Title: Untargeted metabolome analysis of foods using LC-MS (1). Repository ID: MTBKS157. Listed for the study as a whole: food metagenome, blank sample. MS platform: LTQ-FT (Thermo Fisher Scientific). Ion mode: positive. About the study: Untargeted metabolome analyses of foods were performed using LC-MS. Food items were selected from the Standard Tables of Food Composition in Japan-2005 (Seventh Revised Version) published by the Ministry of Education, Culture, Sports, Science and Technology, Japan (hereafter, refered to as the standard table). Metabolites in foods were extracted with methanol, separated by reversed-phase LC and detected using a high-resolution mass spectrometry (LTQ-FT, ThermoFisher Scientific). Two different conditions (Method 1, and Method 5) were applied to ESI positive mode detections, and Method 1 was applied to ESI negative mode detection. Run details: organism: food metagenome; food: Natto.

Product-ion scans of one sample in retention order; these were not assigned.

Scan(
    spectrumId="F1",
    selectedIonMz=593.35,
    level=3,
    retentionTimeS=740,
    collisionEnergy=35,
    peakList={226.0640: 11, 319.2026: 6, 337.2792: 15, 354.2125: 100, 465.1571: 14, 482.2219: 10, 575.3218: 9, 576.4460: 7}
)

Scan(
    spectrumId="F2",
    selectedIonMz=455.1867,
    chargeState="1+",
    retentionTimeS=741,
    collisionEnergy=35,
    peakList={188.0182: 11, 276.0699: 39, 287.1703: 13, 294.0267: 13, 347.1184: 100, 365.1500: 8, 437.0765: 89}
)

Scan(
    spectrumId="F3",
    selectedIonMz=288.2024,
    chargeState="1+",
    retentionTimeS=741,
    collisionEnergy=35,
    peakList={155.9901: 10, 157.0667: 9, 158.0795: 7, 175.0588: 43, 228.1057: 7, 229.2219: 18, 253.1422: 16, 254.2282: 5, 270.2894: 38, 271.2088: 100}
)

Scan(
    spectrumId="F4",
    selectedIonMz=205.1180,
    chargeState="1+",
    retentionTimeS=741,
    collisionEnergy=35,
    peakList={71.9850: 46, 159.0535: 8, 176.9373: 5, 187.0313: 100}
)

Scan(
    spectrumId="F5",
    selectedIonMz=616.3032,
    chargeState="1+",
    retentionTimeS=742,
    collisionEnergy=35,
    peakList={457.4397: 7, 483.3384: 20, 484.4076: 7, 501.3565: 100, 572.4056: 11, 598.3909: 11, 599.4684: 7}
)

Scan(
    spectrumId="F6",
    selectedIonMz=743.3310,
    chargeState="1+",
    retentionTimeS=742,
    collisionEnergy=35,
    peakList={354.3004: 13, 469.2478: 12, 486.3083: 100, 593.2600: 42, 611.1454: 5, 707.3862: 6, 725.3857: 36, 726.5064: 4}
)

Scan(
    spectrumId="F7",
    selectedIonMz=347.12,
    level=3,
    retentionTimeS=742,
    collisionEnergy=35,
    peakList={162.1151: 4, 188.0459: 100, 287.1494: 93, 329.2962: 6}
)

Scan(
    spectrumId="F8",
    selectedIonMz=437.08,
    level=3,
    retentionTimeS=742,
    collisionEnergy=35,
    peakList={138.0292: 9, 162.0382: 13, 167.8203: 9, 180.0585: 6, 186.1136: 16, 276.0242: 100, 347.0970: 8}
)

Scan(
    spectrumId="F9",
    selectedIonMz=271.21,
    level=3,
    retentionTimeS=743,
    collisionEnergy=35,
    peakList={140.0972: 5, 156.0143: 19, 157.9984: 16, 225.2323: 27, 228.1702: 100, 254.1742: 31}
)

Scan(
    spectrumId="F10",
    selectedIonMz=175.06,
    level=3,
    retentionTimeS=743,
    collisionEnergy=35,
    peakList={59.8443: 25, 111.8988: 15, 115.9930: 52, 130.1387: 27, 139.9452: 6, 157.1168: 100, 158.0886: 90}
)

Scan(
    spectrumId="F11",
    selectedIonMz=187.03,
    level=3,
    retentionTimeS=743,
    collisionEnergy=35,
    peakList={71.8576: 100, 116.0045: 12, 140.8727: 5, 159.0346: 27, 168.8289: 12}
)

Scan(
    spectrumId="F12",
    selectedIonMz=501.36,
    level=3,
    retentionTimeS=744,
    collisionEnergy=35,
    peakList={439.3326: 8, 440.4299: 5, 457.4017: 16, 465.3492: 16, 466.3505: 13, 483.3804: 100, 484.3008: 29}
)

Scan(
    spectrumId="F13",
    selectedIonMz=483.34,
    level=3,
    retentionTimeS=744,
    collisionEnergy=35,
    peakList={272.3344: 6, 439.4026: 19, 440.4264: 5, 447.3247: 5, 465.3487: 100, 466.4396: 43}
)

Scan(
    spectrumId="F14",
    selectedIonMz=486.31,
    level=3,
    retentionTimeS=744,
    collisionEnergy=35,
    peakList={226.1227: 24, 243.0580: 19, 244.1550: 18, 261.1852: 30, 354.2955: 48, 399.2631: 10, 451.1810: 10, 452.3195: 5, 468.1326: 13, 469.3434: 100}
)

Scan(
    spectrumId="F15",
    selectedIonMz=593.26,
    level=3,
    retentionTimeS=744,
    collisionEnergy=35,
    peakList={208.2573: 5, 226.1308: 27, 250.2810: 4, 257.2617: 5, 354.2841: 100, 465.3113: 16, 575.6714: 16, 576.4095: 24}
)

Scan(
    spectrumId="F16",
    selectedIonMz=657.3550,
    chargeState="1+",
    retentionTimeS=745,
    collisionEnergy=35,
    peakList={226.1316: 5, 244.2021: 14, 269.1055: 6, 315.2117: 7, 351.2087: 4, 354.2617: 5, 355.2626: 6, 397.3095: 5, 414.2777: 19, 443.2876: 100, 558.4638: 8, 639.3749: 37, 640.4856: 21}
)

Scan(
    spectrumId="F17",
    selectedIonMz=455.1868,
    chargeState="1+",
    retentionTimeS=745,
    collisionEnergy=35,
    peakList={188.0721: 9, 276.1885: 33, 287.0764: 13, 294.0446: 13, 347.1163: 100, 365.1522: 7, 437.0759: 93}
)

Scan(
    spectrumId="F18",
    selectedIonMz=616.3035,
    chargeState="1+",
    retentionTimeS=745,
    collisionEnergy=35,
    peakList={457.4449: 7, 483.3433: 22, 484.3960: 7, 501.3732: 100, 572.4733: 12, 598.4212: 13, 599.3703: 8}
)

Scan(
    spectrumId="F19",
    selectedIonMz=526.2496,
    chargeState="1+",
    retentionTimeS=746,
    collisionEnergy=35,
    peakList={212.1282: 5, 230.2131: 16, 248.1100: 100, 279.1229: 5, 363.2681: 6, 380.3021: 8, 490.2787: 9, 508.2667: 76}
)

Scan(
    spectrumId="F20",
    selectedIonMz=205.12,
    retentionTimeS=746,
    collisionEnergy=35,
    peakList={71.9679: 43, 159.0410: 12, 176.9237: 7, 187.0147: 100}
)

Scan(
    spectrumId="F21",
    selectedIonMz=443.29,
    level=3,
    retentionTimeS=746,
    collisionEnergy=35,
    peakList={226.1540: 22, 227.1637: 4, 244.1616: 100, 408.4827: 4, 426.3882: 6}
)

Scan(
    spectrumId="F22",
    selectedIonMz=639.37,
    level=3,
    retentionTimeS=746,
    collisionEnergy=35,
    peakList={226.1288: 20, 244.1086: 100, 285.2526: 22, 315.0275: 17, 336.1674: 16, 368.3793: 18, 369.2017: 21, 378.9147: 14, 396.1706: 67, 397.2480: 37, 414.3317: 47, 511.1415: 19, 621.3773: 49, 622.2164: 20}
)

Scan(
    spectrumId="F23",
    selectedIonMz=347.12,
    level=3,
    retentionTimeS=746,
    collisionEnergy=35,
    peakList={188.1041: 95, 287.1729: 100}
)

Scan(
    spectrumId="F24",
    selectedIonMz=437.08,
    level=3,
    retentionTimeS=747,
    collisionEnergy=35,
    peakList={162.0721: 15, 168.0331: 8, 180.1155: 7, 186.0816: 17, 276.1388: 100, 347.2305: 9, 409.4282: 6}
)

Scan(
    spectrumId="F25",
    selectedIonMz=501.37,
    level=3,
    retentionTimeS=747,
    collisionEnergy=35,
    peakList={255.1540: 4, 439.3733: 7, 440.4667: 5, 457.4235: 11, 465.3604: 18, 466.3200: 11, 483.3443: 100, 484.3888: 30}
)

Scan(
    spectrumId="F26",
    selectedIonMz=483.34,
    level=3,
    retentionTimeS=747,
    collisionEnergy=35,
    peakList={209.0845: 8, 212.1171: 5, 439.1928: 16, 440.5215: 13, 465.3569: 100, 466.4467: 28}
)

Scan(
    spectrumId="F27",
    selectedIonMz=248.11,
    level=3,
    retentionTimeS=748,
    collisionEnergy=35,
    peakList={129.0633: 32, 185.1435: 14, 212.1606: 16, 230.1225: 100, 231.1016: 8}
)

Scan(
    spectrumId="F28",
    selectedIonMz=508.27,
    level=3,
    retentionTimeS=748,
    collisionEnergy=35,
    peakList={187.2686: 7, 213.1997: 5, 230.2629: 10, 318.1942: 5, 344.4649: 6, 345.3023: 15, 380.1531: 15, 407.3894: 5, 428.2289: 5, 446.4444: 5, 464.4016: 11, 472.3962: 37, 490.4344: 100, 491.2266: 11}
)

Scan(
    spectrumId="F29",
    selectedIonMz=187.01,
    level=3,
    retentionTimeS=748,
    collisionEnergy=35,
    peakList={71.9507: 100, 115.8656: 13, 140.9689: 39, 159.0217: 34, 168.9263: 27, 169.9812: 18}
)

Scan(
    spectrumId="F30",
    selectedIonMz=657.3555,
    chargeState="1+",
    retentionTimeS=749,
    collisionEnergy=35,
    peakList={226.2253: 5, 244.2486: 17, 269.1645: 7, 303.2277: 5, 315.1817: 5, 355.2760: 5, 396.3096: 7, 397.3502: 6, 414.2936: 26, 443.3082: 100, 558.4620: 11, 639.3980: 46, 640.3900: 22}
)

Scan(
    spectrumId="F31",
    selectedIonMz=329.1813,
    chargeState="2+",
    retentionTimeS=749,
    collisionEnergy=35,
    peakList={215.1341: 4, 244.2042: 6, 320.2677: 25, 414.2364: 4, 443.3089: 10, 460.3329: 9, 558.3533: 100, 559.3718: 8}
)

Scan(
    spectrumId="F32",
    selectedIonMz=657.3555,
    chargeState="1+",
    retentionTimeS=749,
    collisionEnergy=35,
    peakList={244.1545: 15, 269.0273: 8, 315.1678: 6, 355.2811: 6, 396.2058: 5, 397.1936: 6, 414.2318: 26, 415.3043: 6, 443.3237: 100, 444.3463: 28, 558.3866: 8, 639.4672: 35, 640.3879: 35, 641.3741: 11}
)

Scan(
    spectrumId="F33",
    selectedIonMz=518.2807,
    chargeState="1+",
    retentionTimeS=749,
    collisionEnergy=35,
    peakList={222.1497: 11, 240.1840: 22, 243.0838: 25, 258.1520: 77, 276.1995: 100, 303.1633: 8, 372.2336: 19, 387.3679: 12, 405.3425: 8, 439.4175: 8, 482.3859: 27, 483.4511: 9, 499.7010: 10, 500.4482: 27}
)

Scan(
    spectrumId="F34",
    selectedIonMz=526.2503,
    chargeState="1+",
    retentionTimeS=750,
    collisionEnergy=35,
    peakList={212.2520: 4, 230.1111: 14, 248.2273: 100, 279.1304: 5, 363.1986: 5, 380.2382: 10, 447.2717: 5, 472.4056: 5, 490.2811: 11, 491.2541: 5, 508.3234: 65}
)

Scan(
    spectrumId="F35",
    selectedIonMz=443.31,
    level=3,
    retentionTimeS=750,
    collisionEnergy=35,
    peakList={226.1475: 19, 244.1434: 100, 408.4323: 5, 426.4270: 7}
)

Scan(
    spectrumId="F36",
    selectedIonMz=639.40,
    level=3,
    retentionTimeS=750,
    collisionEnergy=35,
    peakList={226.2218: 29, 239.9407: 11, 244.1886: 72, 267.9678: 15, 284.9594: 12, 354.8835: 22, 386.1944: 26, 396.3798: 51, 397.2942: 46, 414.4194: 94, 493.0038: 12, 542.3373: 13, 621.4739: 32, 622.4813: 100}
)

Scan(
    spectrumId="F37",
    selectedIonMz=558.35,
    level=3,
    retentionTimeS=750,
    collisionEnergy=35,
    peakList={226.1862: 11, 244.1691: 42, 315.1274: 6, 354.3406: 9, 355.2587: 14, 443.3154: 100, 523.3289: 4, 540.5878: 14, 541.4135: 42}
)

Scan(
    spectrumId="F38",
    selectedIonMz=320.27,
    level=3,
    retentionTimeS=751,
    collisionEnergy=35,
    peakList={171.9339: 7, 196.9766: 36, 223.3723: 6, 226.3917: 8, 244.3029: 100, 245.3502: 14, 270.7844: 15, 285.2550: 8, 288.2814: 10, 296.8489: 31, 311.7914: 5, 312.4548: 7}
)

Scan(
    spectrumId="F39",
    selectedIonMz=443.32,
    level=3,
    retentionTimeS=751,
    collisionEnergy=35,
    peakList={226.1690: 16, 244.2145: 100, 408.4056: 6, 426.3052: 5}
)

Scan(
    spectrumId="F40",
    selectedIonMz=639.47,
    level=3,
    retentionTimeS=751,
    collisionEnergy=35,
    peakList={226.2327: 68, 244.1397: 82, 268.1432: 30, 315.1059: 19, 351.1176: 21, 354.3359: 21, 355.2104: 24, 396.1863: 46, 397.1418: 80, 414.2662: 100, 540.3300: 22, 621.2972: 40, 622.3640: 91, 623.4763: 47}
)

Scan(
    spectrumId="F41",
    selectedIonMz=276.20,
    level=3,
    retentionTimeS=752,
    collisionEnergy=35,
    peakList={240.2469: 7, 258.2046: 100, 259.2099: 6}
)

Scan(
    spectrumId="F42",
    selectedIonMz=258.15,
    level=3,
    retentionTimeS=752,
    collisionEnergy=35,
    peakList={129.0126: 30, 222.1789: 43, 240.1681: 100, 241.1734: 6}
)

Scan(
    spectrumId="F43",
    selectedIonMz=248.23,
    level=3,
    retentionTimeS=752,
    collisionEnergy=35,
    peakList={129.0146: 28, 185.0568: 9, 212.1492: 14, 230.1542: 100, 231.1634: 15}
)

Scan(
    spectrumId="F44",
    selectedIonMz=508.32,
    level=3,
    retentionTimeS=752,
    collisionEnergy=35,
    peakList={187.0746: 5, 230.0841: 7, 248.3862: 7, 265.3782: 6, 310.3060: 8, 362.2474: 18, 379.4890: 10, 380.3107: 10, 428.3518: 7, 445.4669: 4, 462.3156: 6, 472.3880: 28, 490.3592: 100, 491.4335: 9}
)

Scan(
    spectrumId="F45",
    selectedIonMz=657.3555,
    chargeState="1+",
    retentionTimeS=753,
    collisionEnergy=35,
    peakList={226.1905: 6, 244.2245: 18, 268.9611: 10, 315.1115: 7, 354.3183: 6, 355.3443: 5, 396.2050: 6, 397.2332: 5, 414.2234: 29, 443.3499: 100, 540.3430: 4, 558.3660: 11, 639.3944: 42, 640.4715: 20}
)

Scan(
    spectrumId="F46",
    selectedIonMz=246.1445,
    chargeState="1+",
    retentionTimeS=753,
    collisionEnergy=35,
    peakList={130.0580: 7, 146.9732: 100, 211.0141: 11, 228.1460: 20, 229.1006: 80}
)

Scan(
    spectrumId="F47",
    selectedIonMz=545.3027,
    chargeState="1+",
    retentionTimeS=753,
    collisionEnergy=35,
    peakList={253.1331: 24, 258.1352: 10, 270.2220: 23, 371.4057: 10, 382.2469: 18, 399.3164: 40, 415.3021: 10, 417.3688: 24, 500.4367: 14, 510.3909: 18, 511.3216: 11, 526.3757: 7, 527.5261: 19, 528.4072: 100}
)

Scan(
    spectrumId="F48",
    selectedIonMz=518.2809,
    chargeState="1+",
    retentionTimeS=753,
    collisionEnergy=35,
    peakList={222.1224: 10, 240.1934: 21, 243.2103: 17, 258.1329: 68, 276.1710: 100, 285.2332: 11, 303.1668: 37, 335.2557: 11, 353.3272: 7, 372.3109: 16, 482.4000: 20, 483.3135: 12, 499.4460: 13, 500.3224: 42}
)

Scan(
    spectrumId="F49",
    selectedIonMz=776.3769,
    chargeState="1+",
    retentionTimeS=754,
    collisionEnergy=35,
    peakList={359.3350: 16, 396.3047: 11, 418.3035: 20, 458.3406: 51, 497.4025: 11, 515.4678: 30, 547.4161: 21, 608.4708: 18, 625.5646: 33, 626.4003: 38, 643.4061: 100, 661.4749: 31, 758.4783: 45, 759.4567: 53}
)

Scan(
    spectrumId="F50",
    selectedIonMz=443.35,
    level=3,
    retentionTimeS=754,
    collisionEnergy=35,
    peakList={226.0824: 18, 244.1252: 100, 408.2862: 7}
)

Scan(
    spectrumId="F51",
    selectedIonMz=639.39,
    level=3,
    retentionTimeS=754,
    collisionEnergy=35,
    peakList={226.0526: 62, 244.2016: 47, 268.0809: 34, 310.2653: 25, 315.0927: 31, 355.3635: 46, 369.2476: 48, 396.2014: 91, 397.1881: 74, 414.3102: 100, 493.6769: 25, 621.6151: 30, 622.5020: 75, 623.3909: 33}
)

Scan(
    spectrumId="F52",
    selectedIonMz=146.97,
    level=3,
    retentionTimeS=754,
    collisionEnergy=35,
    peakList={129.9797: 100}
)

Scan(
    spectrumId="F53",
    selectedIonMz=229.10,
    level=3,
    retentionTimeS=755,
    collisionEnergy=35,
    peakList={72.0146: 49, 82.9741: 6, 201.1059: 55, 212.0810: 100}
)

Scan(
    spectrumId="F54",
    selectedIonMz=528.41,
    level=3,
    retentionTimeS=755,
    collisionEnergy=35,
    peakList={253.2607: 14, 259.2579: 7, 270.3156: 24, 365.3298: 5, 371.3392: 24, 373.1820: 5, 381.3295: 5, 382.2692: 18, 399.2318: 100, 493.4056: 8, 500.4686: 62, 510.6591: 11, 511.3585: 27}
)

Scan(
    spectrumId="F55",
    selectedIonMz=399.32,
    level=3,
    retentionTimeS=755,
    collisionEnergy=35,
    peakList={253.2147: 20, 270.2167: 73, 314.2972: 6, 363.9334: 5, 371.3541: 100, 381.4829: 28, 382.1922: 30}
)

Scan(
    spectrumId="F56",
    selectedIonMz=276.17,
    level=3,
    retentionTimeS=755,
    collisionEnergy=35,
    peakList={240.1420: 9, 258.2426: 100}
)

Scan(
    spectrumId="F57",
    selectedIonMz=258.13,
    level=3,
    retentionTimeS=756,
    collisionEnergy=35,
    peakList={83.8957: 7, 129.1359: 27, 157.1117: 4, 195.1721: 8, 213.3586: 6, 222.0912: 49, 240.1615: 100, 241.2690: 9}
)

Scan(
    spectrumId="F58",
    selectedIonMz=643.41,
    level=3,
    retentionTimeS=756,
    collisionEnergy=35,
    peakList={341.0920: 18, 396.3188: 11, 458.2264: 8, 470.3139: 4, 497.4330: 11, 514.3671: 13, 515.2662: 6, 526.4338: 5, 570.3246: 5, 590.4210: 8, 607.5800: 12, 608.4107: 19, 625.3763: 84, 626.3343: 100}
)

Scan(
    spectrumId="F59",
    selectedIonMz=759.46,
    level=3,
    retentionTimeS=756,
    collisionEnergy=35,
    peakList={302.3336: 10, 323.9948: 9, 367.5113: 11, 458.5527: 26, 474.0930: 13, 530.3049: 16, 543.3076: 16, 626.3227: 13, 644.4028: 13, 706.5384: 13, 716.5081: 13, 723.3714: 21, 724.5898: 9, 741.4924: 100}
)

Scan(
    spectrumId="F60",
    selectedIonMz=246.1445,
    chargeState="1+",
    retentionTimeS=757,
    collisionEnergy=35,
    peakList={130.0180: 7, 146.9460: 100, 211.0699: 12, 228.0803: 21, 229.0571: 81}
)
